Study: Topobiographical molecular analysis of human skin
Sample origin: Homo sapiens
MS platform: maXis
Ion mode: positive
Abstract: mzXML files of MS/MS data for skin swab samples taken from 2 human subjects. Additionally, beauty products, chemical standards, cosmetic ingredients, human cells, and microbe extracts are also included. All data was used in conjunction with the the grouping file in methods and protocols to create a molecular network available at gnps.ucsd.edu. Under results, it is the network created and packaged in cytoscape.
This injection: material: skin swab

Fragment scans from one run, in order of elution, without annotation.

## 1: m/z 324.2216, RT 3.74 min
251.198[100]  233.190[55]  308.218[45]  240.158[38]  254.175[35]  179.143[34]  231.175[31]  145.100[25]  215.175[24]  149.133[22]  278.212[21]  123.078[20]  91.054[20]  107.086[18]  255.171[17]  129.068[16]  161.134[16]  147.120[16]

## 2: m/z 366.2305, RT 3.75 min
366.225[100]  364.207[4]  348.215[2]  328.239[2]  112.005[1]  252.209[1]  291.185[1]  229.161[1]  230.086[1]  349.220[1]  350.233[1]  252.144[1]  327.236[1]  224.211[1]  266.139[1]  286.161[1]  135.117[1]  251.206[1]

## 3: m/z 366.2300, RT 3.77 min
366.225[100]  364.213[4]  348.214[2]  328.245[2]  105.068[2]  326.236[2]  245.146[1]  184.062[1]  251.958[1]  213.079[1]  232.139[1]  236.082[1]  244.055[1]  270.169[1]  257.101[1]  302.940[1]  223.133[1]  364.145[1]

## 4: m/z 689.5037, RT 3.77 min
346.258[100]  328.249[68]  326.233[49]  344.244[39]  310.236[30]  240.158[18]  308.223[16]  327.236[16]  329.250[15]  345.245[12]  347.258[12]  121.099[11]  217.197[8]  235.205[8]  161.134[6]  109.100[5]  147.116[5]  105.070[5]

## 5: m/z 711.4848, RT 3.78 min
366.225[100]  368.240[62]  367.228[33]  369.242[22]  364.209[7]  412.272[6]  365.199[5]  309.202[5]  344.239[3]  413.268[3]  291.193[3]  329.189[3]  504.041[3]  321.189[2]  346.257[2]  91.052[2]  365.133[2]  326.255[2]

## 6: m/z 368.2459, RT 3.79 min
366.225[100]  366.141[6]  246.134[2]

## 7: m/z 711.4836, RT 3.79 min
366.226[100]  367.229[20]  368.237[17]  326.226[4]  291.194[3]  369.241[3]  370.240[2]  366.138[2]  344.238[2]  364.210[2]

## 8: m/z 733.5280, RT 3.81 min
390.284[100]  372.273[59]  354.263[48]  344.243[39]  326.232[23]  391.287[23]  346.257[18]  373.278[15]  355.266[14]  345.243[10]  279.228[10]  336.249[10]  121.101[8]  328.245[8]  327.238[8]  149.135[8]  107.083[7]  310.244[7]

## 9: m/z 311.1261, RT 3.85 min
223.080[100]  160.990[30]  232.085[22]  269.069[20]  179.001[17]  309.222[17]  251.061[15]  147.111[14]  197.012[13]  291.202[11]  135.120[10]  214.072[10]  217.189[10]  123.084[10]  293.161[10]  105.033[10]  296.180[8]  303.151[8]

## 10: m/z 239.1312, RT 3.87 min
163.075[100]  105.033[52]  164.078[12]  106.038[7]  179.177[4]  103.977[4]  125.099[4]  203.186[4]  119.022[3]  106.927[3]  135.117[3]  149.034[3]  181.130[3]  211.070[3]  237.223[3]  133.088[3]  147.012[3]  149.134[3]

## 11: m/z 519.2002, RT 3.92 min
519.195[100]  155.068[5]  451.949[5]  168.113[5]  345.151[5]  116.015[4]  205.075[4]  214.061[4]  213.120[4]  252.164[4]  326.223[4]  498.978[4]  151.049[4]  197.138[4]  240.147[4]  266.125[4]  226.182[4]  280.226[4]

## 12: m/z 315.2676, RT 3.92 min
212.200[100]  149.060[54]  213.205[27]  105.032[13]  298.202[11]  156.078[8]  280.190[8]  195.171[7]  223.170[6]  236.094[6]  211.966[6]  273.138[6]  91.057[5]  242.133[5]  181.056[5]  186.113[5]  231.116[5]  296.218[5]

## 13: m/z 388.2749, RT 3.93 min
354.263[100]  279.232[47]  336.252[46]  261.220[25]  355.265[16]  308.258[14]  352.243[8]  131.083[8]  280.234[8]  179.141[7]  243.213[7]  372.276[7]  254.178[7]  260.148[7]  337.254[6]  285.263[6]  277.218[6]  297.242[6]

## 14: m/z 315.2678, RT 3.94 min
212.200[100]  149.059[41]  213.202[10]  105.033[9]  223.174[8]  279.195[8]  313.164[8]  315.270[8]  148.901[7]  299.208[5]  195.165[5]  256.097[5]  285.127[5]  289.099[5]  298.199[5]  106.032[5]  175.107[5]  205.158[5]

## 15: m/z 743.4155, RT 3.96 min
401.289[100]  383.278[23]  402.291[21]  419.301[20]  129.053[12]  326.229[12]  403.290[12]  163.061[9]  384.281[8]  280.159[8]  105.072[7]  584.157[7]  315.195[7]  581.348[7]  293.177[6]  519.669[6]  706.797[6]  109.030[6]

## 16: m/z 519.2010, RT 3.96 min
261.110[100]  400.183[100]  400.677[73]  219.021[50]  206.147[48]  489.496[47]  217.109[44]  295.133[44]  416.716[44]  500.280[44]  105.034[42]  119.084[42]  145.037[42]  317.161[42]  451.506[42]  517.201[42]  197.009[40]  323.073[40]

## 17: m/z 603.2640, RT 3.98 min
365.135[100]  261.109[28]  366.142[18]  364.204[8]  367.118[8]  601.256[8]  105.032[7]  147.041[6]  458.934[5]  179.004[5]  262.112[5]  505.806[5]  601.040[5]  159.068[5]  348.847[5]  517.292[5]  139.056[5]  116.069[4]

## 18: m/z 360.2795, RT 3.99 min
163.075[100]  324.253[37]  105.033[27]  342.265[24]  325.259[23]  231.211[20]  249.220[19]  249.181[12]  164.080[11]  267.193[11]  342.225[10]  247.206[10]  257.254[9]  242.177[8]  267.232[8]  268.247[8]  343.229[8]  109.103[7]

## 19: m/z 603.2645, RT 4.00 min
365.136[100]  601.244[37]  261.111[30]  366.142[23]  366.211[8]  363.180[7]  367.220[7]  337.696[6]  407.192[6]  209.081[6]  326.234[6]  387.205[6]  568.353[6]  134.042[6]  217.086[6]  364.202[6]  125.100[6]  143.085[6]

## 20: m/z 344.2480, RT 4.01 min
251.200[100]  326.232[47]  233.190[38]  240.159[34]  252.203[28]  308.221[22]  310.236[21]  215.181[21]  280.227[17]  163.076[16]  165.128[15]  109.102[14]  327.234[12]  147.118[10]  125.097[10]  242.139[10]  139.110[8]  155.105[8]

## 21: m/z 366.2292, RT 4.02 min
366.224[100]  364.212[9]  275.203[2]  280.158[2]  192.117[1]  283.116[1]  323.090[1]  183.103[1]  246.066[1]  204.051[1]  167.145[1]  194.159[1]  332.107[1]  121.107[1]  174.119[1]  184.059[1]  269.205[1]  350.245[1]

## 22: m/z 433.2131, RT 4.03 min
433.207[100]  155.070[12]  389.179[8]  111.044[6]  217.107[4]  127.075[3]  113.060[2]  173.080[2]  390.185[1]  99.044[1]  261.129[1]  156.072[1]  345.152[1]  137.059[1]  236.081[1]  371.173[1]

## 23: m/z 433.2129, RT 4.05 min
433.207[100]  155.070[23]  389.181[8]  111.044[7]  173.081[5]  217.109[5]  261.135[3]  127.073[3]  382.188[3]  390.182[3]  345.154[2]  101.057[2]  156.076[2]  400.209[2]  113.060[1]  114.062[1]  163.074[1]  377.265[1]

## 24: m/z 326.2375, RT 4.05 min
251.201[100]  233.190[37]  326.233[31]  252.205[29]  280.221[21]  215.179[14]  269.209[14]  121.100[12]  234.195[12]  109.101[11]  308.221[10]  155.107[9]  205.198[9]  91.054[9]  149.133[9]  151.114[9]  95.087[7]  123.117[7]

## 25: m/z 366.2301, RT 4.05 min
280.149[100]  291.197[71]  364.207[69]  250.105[63]  281.139[49]  245.075[46]  222.125[42]  99.041[40]  227.128[40]  233.113[40]  363.224[40]  361.207[38]  121.101[37]  137.095[37]  147.077[37]  197.018[37]  313.088[37]  313.214[37]

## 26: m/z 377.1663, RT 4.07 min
258.101[100]  277.074[15]  295.083[11]  197.018[11]  173.045[9]  341.239[8]  259.106[8]  375.190[7]  313.095[7]  356.238[7]  160.990[7]  260.113[7]  375.261[6]  198.013[6]  145.030[5]  145.075[5]  284.023[5]  353.071[5]

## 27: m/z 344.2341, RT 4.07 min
163.074[100]  233.192[58]  251.199[53]  105.034[43]  326.232[37]  308.218[31]  109.100[31]  252.207[30]  235.203[25]  147.118[21]  310.233[18]  133.103[18]  193.155[17]  91.057[16]  164.078[16]  328.246[16]  189.112[15]  195.139[15]

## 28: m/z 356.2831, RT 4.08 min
356.281[100]  354.232[18]  258.107[17]  279.229[13]  339.243[13]  337.246[12]  195.093[10]  263.193[10]  181.128[9]  270.184[9]  277.215[9]  340.699[9]  261.213[9]  281.212[9]  333.169[9]  163.113[9]  248.217[9]  133.104[8]

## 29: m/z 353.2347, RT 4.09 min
353.230[100]  289.110[24]  261.222[17]  322.128[16]  336.253[16]  279.232[16]  351.217[14]  262.226[13]  107.087[10]  137.133[9]  278.209[9]  334.229[9]  155.067[8]  121.099[8]  236.082[8]  161.093[7]  207.062[7]  267.191[7]

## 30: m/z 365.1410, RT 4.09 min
365.136[100]  363.181[9]  109.026[6]  187.087[6]  221.157[5]  277.221[5]  193.122[5]  289.184[5]  320.000[5]  95.020[4]  273.227[4]  278.143[4]  305.170[4]  104.054[4]  329.185[4]  281.228[4]  306.132[4]  153.121[4]
